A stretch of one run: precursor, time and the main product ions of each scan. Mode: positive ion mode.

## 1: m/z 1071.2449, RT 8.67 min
strong (>30%): 952.2841 952.3145 952.4229 952.5052 952.5356 952.6310 952.7438 1067.8578 1067.9266 1067.9725 1068.0186 1068.1150 1068.2206 1068.3722 1068.4364
medium (5-30%): 952.6007 1065.8336 1066.2191 1067.7338 1068.1700 1068.3997 1068.4824

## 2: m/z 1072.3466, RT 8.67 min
strong (>30%): 72.0772 86.0960 120.0708 184.0685 243.0724 260.0941 261.1036 261.1626 344.1666 367.1344 401.1624 472.2536 510.2410 726.3771 731.9322 902.9797 1068.6110 1068.7212 1068.7488 1068.9969 1069.7460 1069.8608

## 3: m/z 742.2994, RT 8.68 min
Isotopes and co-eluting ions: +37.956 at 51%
strong (>30%): 742.3018
medium (5-30%): 72.0808 184.0685 184.0838 367.1424 613.1345

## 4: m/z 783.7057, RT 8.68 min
strong (>30%): 104.0498 104.0584 149.0692 187.1412 243.0833 260.0987 269.1114 682.9327 688.6329 726.6157 780.4254 781.9767 783.7106
medium (5-30%): 70.0622 72.0724 104.1071 129.0943 147.0498 184.0628 184.0762 215.1266 734.8549

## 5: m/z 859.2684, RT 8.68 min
strong (>30%): 859.2686
medium (5-30%): 260.0987 819.9260 819.9542 820.0789 857.6752 857.7493
weak (<5%): 72.0784 86.0908 102.0527 104.0527 149.0743 635.3755 679.0493 687.8661 819.8134 820.1594 820.1996 856.6755 856.7989 856.8771 857.6917

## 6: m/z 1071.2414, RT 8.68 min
strong (>30%): 1067.8716 1067.9818 1068.0093 1068.1104 1068.2344
medium (5-30%): 859.4746 1068.3079

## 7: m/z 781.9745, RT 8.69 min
strong (>30%): 56.0508 70.0681 72.0808 84.0418 84.0456 84.0804 86.0960 104.0512 120.0786 129.1007 149.0709 229.1212 260.1123 373.2067 511.3176 635.3721 656.6871 661.3804 661.8936 661.9297 682.6096 781.9768

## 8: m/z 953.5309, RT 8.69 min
strong (>30%): 953.5334
medium (5-30%): 70.0681 84.0791 129.1103 260.1077 367.1398 857.1568 857.1938 857.2803 857.3666 857.4572 933.7762 933.9522 934.0724 934.5106 934.6609 944.5206 945.0432 949.3983 949.9916 950.1129 950.3251

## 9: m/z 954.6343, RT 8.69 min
strong (>30%): 954.6229
medium (5-30%): 951.8766
weak (<5%): 951.7509 951.9156 951.9807 952.0673 952.1151 952.9651 953.0605 953.1039

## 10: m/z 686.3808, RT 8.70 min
strong (>30%): 503.3163 686.3743
medium (5-30%): 104.1028 120.0739 221.0888 291.1567 342.0400 375.2047 389.2344 431.1104 450.0067 517.3056 564.0259 608.2832 608.3040 642.2552 642.2836 642.3193

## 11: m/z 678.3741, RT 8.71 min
strong (>30%): 56.0477 72.0808 84.0417 86.0921 102.0541 104.0555 184.0704 187.1431 201.1223 215.1389 229.1212 243.0767 243.1381 260.1031 472.2719 492.2523 602.3503 619.3052 619.3576 619.3716 620.3407 678.3755

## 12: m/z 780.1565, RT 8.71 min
strong (>30%): 70.0633 72.0772 84.0430 84.0843 86.0986 102.0569 104.0498 129.1039 260.1167 726.4186 726.8391 727.0702
medium (5-30%): 74.0627 85.0457 120.0785 215.1431 229.1191 230.1156 373.1903 661.9043 726.9186 726.9489

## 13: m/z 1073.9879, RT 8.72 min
strong (>30%): 724.8439 726.8353 778.1500 779.6992 779.8993 779.9699 780.0681 809.1417 817.5536 817.5777 931.7631 943.8683 1070.3708 1070.6100 1070.6422 1070.7571 1070.8260 1070.8629 1070.9364 1071.0836 1071.5527 1072.4867

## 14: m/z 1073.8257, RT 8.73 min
strong (>30%): 1073.8218
weak (<5%): 184.0685 859.3674 859.4827 859.5610 859.6599 859.6846 1070.4583 1070.5686 1070.6284 1070.7295 1070.7571 1070.8169 1070.8353 1070.8767 1070.9088 1070.9595

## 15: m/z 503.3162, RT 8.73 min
strong (>30%): 503.3225
medium (5-30%): 100.0707 104.1085 169.0959 228.1650 354.0701 375.2291
weak (<5%): 58.0686 169.1106 298.1444 329.2149 343.1948 343.2156 375.2535 425.9818 485.3273

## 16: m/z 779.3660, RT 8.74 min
strong (>30%): 72.0772 726.5133 726.6194 726.7330
medium (5-30%): 70.0669 84.0430 86.0947 102.0527 104.0483 149.0760 201.1283 229.1233 230.1220 243.0745 260.1031 373.1876 546.3158 593.0198 682.8591 726.3845 726.4072 726.8391

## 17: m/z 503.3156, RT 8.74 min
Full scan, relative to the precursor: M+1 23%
strong (>30%): 503.3162
medium (5-30%): 100.0764 104.1042 228.1650 354.0701 354.0860 354.0965 375.2127 375.2345
weak (<5%): 58.0611 70.0622 97.0270 98.0303 113.0295 129.1087 161.1317 169.0941 184.0666 184.0895 243.9034 245.1119 501.7475

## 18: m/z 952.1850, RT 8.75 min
strong (>30%): 952.1885
medium (5-30%): 949.4414 949.5453 949.6709
weak (<5%): 949.3418 949.7272 949.7705

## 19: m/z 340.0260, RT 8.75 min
strong (>30%): 86.0933 262.9388 262.9548
medium (5-30%): 184.0587 184.0911 185.0724 218.9187 236.9244 280.9583 322.0107

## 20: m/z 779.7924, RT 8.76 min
strong (>30%): 56.0507 70.0668 72.0807 84.0416 86.0919 102.0497 102.0596 102.0653 104.0554 129.1053 149.0809 187.1447 260.1028 373.1871 373.2115 619.3182 682.8802 726.4062 726.5047 726.8380 726.8532 727.0502

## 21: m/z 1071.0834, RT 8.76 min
strong (>30%): 1071.0729
medium (5-30%): 779.4313 817.4520 831.3555 1067.8652 1067.9020 1067.9801 1068.0352 1068.0995 1068.1545 1068.2097 1068.2418
weak (<5%): 726.8380 779.6942 779.8982 805.1642 817.0824 1023.4725 1049.6217 1067.6816 1069.1836

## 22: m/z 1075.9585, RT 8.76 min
strong (>30%): 1071.4777 1075.9717
medium (5-30%): 184.0682 1071.2063 1071.2292 1071.3258 1071.4454 1071.4868 1071.5651 1071.5927 1072.8534

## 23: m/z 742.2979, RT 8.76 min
strong (>30%): 184.0663 206.0523 221.8392 222.0569 222.8492 223.1702 225.2744 227.0199 227.2444 228.9444 263.1394 739.9976

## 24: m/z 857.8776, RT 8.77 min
strong (>30%): 260.1028 817.5685 857.8796
medium (5-30%): 70.0632 72.0843 84.0429 102.0540 104.0482 104.0539 104.1127 129.0957 149.0758 344.1947 373.1898 635.3604 635.7076 679.0372 682.6268 682.8508 683.1299 817.7091 855.9751

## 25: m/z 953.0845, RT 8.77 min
strong (>30%): 953.0937
medium (5-30%): 949.9814
weak (<5%): 86.0959 683.1152 733.4335 782.4668 827.9394 852.4841 854.5080 857.4764 857.5710 857.7644 857.7809 949.6479 949.6782 949.7778 949.8254 949.8904 950.0767 950.1633 950.2109 950.3105

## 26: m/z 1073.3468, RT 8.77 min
strong (>30%): 1073.3506
weak (<5%): 104.1027 184.0721 952.5168 952.6556 952.7727 952.8594 952.9679 953.0807 953.2021 1037.0443 1069.8638 1069.9419 1070.0338

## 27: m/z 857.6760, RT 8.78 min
strong (>30%): 857.6818
medium (5-30%): 72.0783 84.0416 84.0777 86.0945 102.0511 104.0510 129.1068 149.0740 260.1095 373.2032 602.6735 635.3636 678.3560 678.3963 678.7184 679.0479 679.0809 679.3555 817.3110 817.4556 855.6787

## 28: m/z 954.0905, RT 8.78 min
strong (>30%): 954.0870
weak (<5%): 104.0969 129.0988 184.0663 184.0777 373.1815 855.9665 857.3773 857.5665 857.6488 857.6735 857.7394 857.7764 857.8752 904.9637 935.9440 950.8127 951.0814 951.2331 951.3328 951.4238 951.4628

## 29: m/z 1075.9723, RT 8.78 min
strong (>30%): 954.0956 954.1912 954.2953
medium (5-30%): 184.0605 857.5830 953.8396 953.9481 953.9655 954.0436 954.3995 1065.3453 1072.6044

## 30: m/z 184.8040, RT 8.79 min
strong (>30%): 87.1001 98.9827 124.9998 126.0042
medium (5-30%): 45.0321 46.0392 60.0784 61.0857 71.0701 72.0771 80.9732 105.1101
weak (<5%): 167.0661

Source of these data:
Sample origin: Homo sapiens
MS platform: ABI Sciex 6600 TripleTOF
This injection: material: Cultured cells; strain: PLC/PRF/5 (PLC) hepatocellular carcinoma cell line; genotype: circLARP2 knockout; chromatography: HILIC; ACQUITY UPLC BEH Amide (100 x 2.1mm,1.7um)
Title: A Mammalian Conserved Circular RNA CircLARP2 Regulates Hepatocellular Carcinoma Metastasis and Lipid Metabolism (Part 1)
